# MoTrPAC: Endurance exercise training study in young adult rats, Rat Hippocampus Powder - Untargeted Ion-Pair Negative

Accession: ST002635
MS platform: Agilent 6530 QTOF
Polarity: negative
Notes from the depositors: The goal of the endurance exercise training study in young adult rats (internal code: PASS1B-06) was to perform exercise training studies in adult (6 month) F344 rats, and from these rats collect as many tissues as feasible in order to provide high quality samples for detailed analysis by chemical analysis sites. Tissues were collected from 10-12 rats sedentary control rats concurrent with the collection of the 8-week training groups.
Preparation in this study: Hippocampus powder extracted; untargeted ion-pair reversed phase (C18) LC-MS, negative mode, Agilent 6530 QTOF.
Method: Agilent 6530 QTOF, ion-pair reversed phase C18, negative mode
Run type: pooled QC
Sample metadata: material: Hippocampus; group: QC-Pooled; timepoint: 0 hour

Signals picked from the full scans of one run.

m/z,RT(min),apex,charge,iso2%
845.035,9.66,1.0e3,-,-
940.991,9.66,9.7e2,-,-
459.001,9.67,2.8e3,-,-
968.046,9.67,2.3e3,1,-
945.988,9.67,1.1e3,-,-
1084.088,9.67,1.0e3,-,-
825.125,9.67,1.0e3,-,-
694.002,9.69,3.7e3,1,-
718.041,9.69,3.3e3,-,-
678.095,9.69,3.2e3,1,-
924.006,9.69,2.3e3,-,-
902.025,9.69,2.3e3,-,-
1137.025,9.69,2.2e3,1,-
1130.075,9.69,2.0e3,1,29
740.025,9.69,1.4e3,-,-
1054.166,9.69,1.1e3,-,-
138.971,9.69,1.0e3,-,-
1159.018,9.69,1.0e3,1,-
801.083,9.69,1.0e3,-,-
1108.092,9.71,3.9e3,1,18
868.002,9.71,2.9e3,-,-
687.051,9.71,2.8e3,1,-
632.999,9.71,2.1e3,-,-
929.006,9.71,2.0e3,-,-
962.069,9.71,1.7e3,1,-
463.998,9.71,1.6e3,-,-
768.098,9.71,1.5e3,1,-
792.128,9.71,1.5e3,-,-
504.077,9.72,2.6e3,-,-
694.128,9.72,2.2e3,1,-
1104.025,9.72,1.5e3,-,-
381.985,9.72,1.4e3,-,-
806.998,9.72,1.4e3,-,-
605.109,9.72,1.3e3,-,-
808.141,9.72,1.1e3,-,-
1005.061,9.72,1.0e3,-,-
152.002,9.74,3.2e3,-,-
599.994,9.74,1.7e3,-,-
1064.999,9.74,1.1e3,-,-
553.998,9.74,9.9e2,-,-
293.960,9.76,2.0e3,-,-
392.992,9.76,1.9e3,-,-
763.036,9.76,1.7e3,-,-
561.967,9.76,1.5e3,-,-
539.984,9.77,3.0e3,1,-
939.063,9.77,2.9e3,-,-
1185.090,9.77,2.0e3,1,31
764.050,9.77,1.7e3,-,-
709.112,9.77,1.6e3,-,-
500.962,9.77,1.3e3,-,-
638.022,9.79,2.2e3,-,-
88.989,9.79,2.1e3,-,-
1079.933,9.79,1.8e3,-,-
1037.033,9.79,1.7e3,-,-
659.932,9.79,1.6e3,-,-
59.015,9.79,1.4e3,-,-
216.909,9.79,1.4e3,-,-
1057.952,9.81,3.1e3,-,-
862.019,9.81,3.0e3,-,-
1180.031,9.82,3.9e3,1,-
696.143,9.82,3.2e3,1,-
762.085,9.82,3.2e3,-,-
784.064,9.82,2.2e3,-,-
1017.965,9.82,1.3e3,-,-
541.059,9.82,1.0e3,-,-
96.961,9.84,4.1e3,-,-
918.882,9.84,1.9e3,-,-
1124.058,9.84,1.5e3,-,-
1026.092,9.84,1.4e3,-,-
1104.047,9.84,1.3e3,-,-
436.957,9.86,4.3e3,-,-
1138.932,9.86,3.6e3,-,-
782.018,9.86,3.5e3,-,-
1160.913,9.86,3.0e3,-,-
880.048,9.86,2.2e3,-,-
1122.011,9.86,2.1e3,-,-
820.921,9.86,1.7e3,-,-
722.949,9.86,1.6e3,-,-
1088.080,9.86,1.3e3,-,-
686.098,9.86,1.1e3,-,-
1046.983,9.87,4.3e3,-,-
1025.000,9.87,1.9e3,-,-
1169.091,9.87,1.7e3,-,-
907.951,9.87,1.1e3,-,-
1056.931,9.87,1.0e3,-,-
360.971,9.87,1.0e3,-,-
1091.148,9.89,3.8e3,1,-
863.985,9.89,3.5e3,-,-
1062.943,9.89,2.4e3,-,-
545.973,9.89,2.1e3,-,-
648.976,9.89,1.5e3,-,-
1076.004,9.89,1.4e3,-,-
973.001,9.89,1.1e3,-,-
807.148,9.89,1.1e3,-,-
912.076,9.91,2.7e3,1,-
951.017,9.91,1.8e3,-,-
771.036,9.91,1.7e3,-,-
440.037,9.91,1.5e3,-,-
1021.080,9.91,1.5e3,1,-
1143.981,9.91,1.4e3,-,-
1156.005,9.91,1.2e3,-,-
686.048,9.91,1.1e3,-,-
1048.988,9.91,1.0e3,-,-
1169.020,9.91,1.0e3,-,-
681.073,9.92,4.0e3,1,-
807.044,9.92,2.7e3,1,-
905.963,9.92,2.6e3,1,-
736.008,9.92,1.8e3,-,-
739.008,9.92,1.5e3,-,-
730.978,9.92,1.4e3,-,-
1158.926,9.92,1.3e3,-,-
787.057,9.92,1.0e3,-,-
369.000,9.94,3.5e3,-,-
1158.009,9.94,3.0e3,1,-
869.063,9.94,2.8e3,-,-
794.022,9.94,2.3e3,-,-
826.039,9.94,2.2e3,-,-
1147.043,9.94,2.0e3,1,32
867.069,9.94,1.9e3,-,-
1108.095,9.94,1.8e3,1,-
1070.972,9.94,1.5e3,-,-
803.971,9.94,1.4e3,-,-
1054.987,9.94,9.8e2,-,-
1088.002,9.96,4.3e3,-,-
1142.015,9.96,3.4e3,1,-
809.983,9.96,3.1e3,1,-
890.052,9.96,2.0e3,-,-
1032.996,9.96,1.7e3,-,-
699.024,9.96,1.4e3,-,-
682.957,9.96,1.3e3,-,-
532.982,9.96,1.3e3,-,-
1179.986,9.96,1.2e3,-,-
1171.962,9.96,9.8e2,-,-
1109.986,9.97,2.8e3,-,-
818.011,9.97,2.4e3,1,-
1197.021,9.97,2.3e3,1,-
723.010,9.97,2.0e3,-,-
707.013,9.97,1.7e3,-,-
670.960,9.97,1.7e3,-,-
714.983,9.97,1.4e3,-,-
891.013,9.97,1.4e3,-,-
530.007,9.97,1.4e3,-,-
690.986,9.97,1.3e3,-,-
980.933,9.97,1.3e3,-,-
1118.011,9.97,1.1e3,-,-
795.052,9.97,1.0e3,-,-
897.016,9.99,4.2e3,1,-
802.016,9.99,3.5e3,1,-
769.990,9.99,2.9e3,-,-
353.005,9.99,2.4e3,-,-
674.990,9.99,2.1e3,-,-
1102.020,9.99,1.7e3,-,-
665.068,9.99,1.6e3,-,-
773.079,9.99,1.0e3,-,-
967.083,10.01,1.9e3,1,-
545.030,10.01,1.3e3,-,-
552.998,10.01,1.3e3,-,-
894.062,10.01,1.2e3,-,-
673.969,10.01,1.1e3,-,-
320.978,10.01,1.0e3,-,-
1123.999,10.01,1.0e3,-,-
662.013,10.02,2.8e3,1,-
405.029,10.02,2.7e3,1,-
1111.016,10.02,1.5e3,-,-
823.998,10.02,1.1e3,-,-
989.066,10.06,2.0e3,1,-
1031.136,10.06,1.0e3,1,-
627.092,10.07,1.6e3,-,-
684.141,10.07,1.3e3,1,-
493.106,10.07,1.2e3,-,-
1054.126,10.07,1.1e3,-,-
626.086,10.09,2.0e3,-,-
643.044,10.09,1.4e3,-,-
674.083,10.09,1.1e3,-,-
938.194,10.11,3.0e3,1,-
657.058,10.11,1.5e3,-,-
960.173,10.11,1.1e3,1,-
634.120,10.12,1.3e3,-,-
683.166,10.12,1.2e3,-,-
1190.533,10.12,1.2e3,1,-
680.120,10.12,1.2e3,-,-
863.132,10.12,1.1e3,-,-
562.035,10.14,2.0e3,-,-
458.086,10.14,1.8e3,-,-
541.057,10.14,1.7e3,-,-
542.061,10.14,1.2e3,-,-
647.014,10.14,1.0e3,-,-
61.989,10.16,4.1e3,-,-
776.100,10.16,1.6e3,-,-
902.032,10.16,1.1e3,-,-
360.972,10.17,1.9e3,-,-
845.986,10.17,1.3e3,-,-
798.086,10.17,1.0e3,-,-
338.989,10.19,3.8e3,-,-
744.128,10.19,2.3e3,1,-
1127.997,10.19,1.7e3,-,-
880.051,10.19,1.2e3,-,-
912.200,10.19,1.2e3,-,-
1062.945,10.21,4.0e3,-,-
404.131,10.21,3.3e3,1,-
